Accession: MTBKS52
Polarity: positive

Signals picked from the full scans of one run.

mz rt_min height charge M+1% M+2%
153.971 12.84 1.1e1 - - -
178.997 12.84 1.0e1 - - -
182.971 12.86 3.1e1 - - -
144.986 12.86 1.2e1 - - -
130.013 12.86 9.1e0 - - -
115.968 12.87 2.8e1 - - -
165.989 12.87 1.5e1 - - -
429.324 12.90 2.6e1 - - -
140.958 12.90 1.2e1 - - -
313.902 12.90 8.6e0 - - -
385.296 12.91 2.6e1 - - -
363.306 12.91 2.4e1 - - -
509.294 12.91 2.3e1 - - -
473.339 12.91 1.6e1 - - -
138.980 12.91 1.3e1 - - -
130.013 12.93 1.0e1 - - -
243.889 12.94 3.2e1 - - -
145.957 12.94 1.9e1 - - -
407.341 12.94 1.2e1 - - -
156.995 12.94 1.2e1 - - -
141.964 12.95 3.5e1 - - -
125.966 12.95 1.2e1 - - -
114.020 12.95 9.1e0 - - -
100.013 12.95 1.5e1 - - -
468.387 12.95 1.1e1 - - -
182.969 12.97 2.8e1 - - -
143.964 12.99 3.9e1 - - -
140.999 13.01 2.9e1 - - -
363.317 13.01 1.7e1 - - -
113.968 13.02 2.5e1 - - -
245.879 13.03 1.0e1 - - -
114.020 13.04 1.0e1 - - -
112.518 13.05 2.9e1 - - -
117.964 13.05 1.5e1 - - -
284.912 13.05 1.3e1 - - -
156.999 13.05 1.2e1 - - -
130.965 13.05 1.1e1 - - -
465.226 13.06 1.4e1 - - -
711.458 13.06 1.6e1 - - -
145.962 13.06 1.4e1 - - -
531.411 13.08 2.6e1 - - -
487.294 13.08 9.6e0 - - -
141.000 13.09 2.7e1 - - -
243.890 13.09 2.5e1 - - -
895.497 13.10 9.1e0 - - -
101.507 13.11 8.9e0 - - -
144.988 13.12 1.0e1 - - -
223.990 13.12 1.8e1 - - -
153.963 13.12 1.3e1 - - -
113.017 13.13 2.9e1 - - -
156.995 13.13 1.5e1 - - -
465.213 13.13 1.3e1 - - -
101.009 13.13 9.1e0 - - -
408.370 13.15 1.2e1 - - -
115.968 13.16 3.3e1 - - -
385.293 13.16 1.4e1 - - -
364.330 13.17 1.0e1 - - -
117.963 13.21 1.3e1 - - -
243.890 13.22 2.7e1 - - -
158.967 13.23 3.6e1 - - -
117.963 13.24 1.3e1 - - -
130.967 13.25 1.2e1 - - -
158.002 13.25 9.0e0 - - -
182.967 13.27 3.4e1 - - -
144.984 13.29 1.8e1 - - -
141.000 13.30 3.8e1 - - -
141.964 13.30 3.3e1 - - -
101.509 13.30 1.4e1 - - -
138.979 13.30 1.1e1 - - -
243.894 13.31 2.3e1 - - -
417.241 13.31 2.0e1 - - -
101.071 13.31 1.5e1 - - -
337.276 13.32 4.5e1 - - -
115.966 13.33 3.0e1 - - -
158.004 13.34 1.4e1 - - -
286.922 13.34 1.0e1 - - -
124.965 13.34 1.0e1 - - -
284.918 13.36 1.7e1 - - -
243.889 13.37 3.5e1 - - -
138.982 13.37 1.6e1 - - -
179.002 13.37 1.1e1 - - -
100.012 13.38 1.8e1 - - -
338.279 13.38 1.7e1 - - -
100.961 13.38 1.1e1 - - -
443.345 13.38 1.0e1 - - -
154.974 13.39 1.4e1 - - -
111.982 13.39 1.0e1 - - -
141.962 13.39 2.9e1 - - -
541.187 13.39 1.1e1 - - -
112.966 13.39 1.1e1 - - -
223.993 13.40 1.9e1 - - -
443.345 13.40 1.0e1 - - -
143.963 13.41 4.6e1 - - -
241.887 13.42 2.5e1 - - -
245.882 13.42 1.3e1 - - -
337.274 13.43 3.6e1 - - -
144.988 13.43 1.7e1 - - -
140.955 13.43 9.9e0 - - -
539.192 13.44 3.6e1 1 42 -
184.991 13.45 4.8e1 - - -
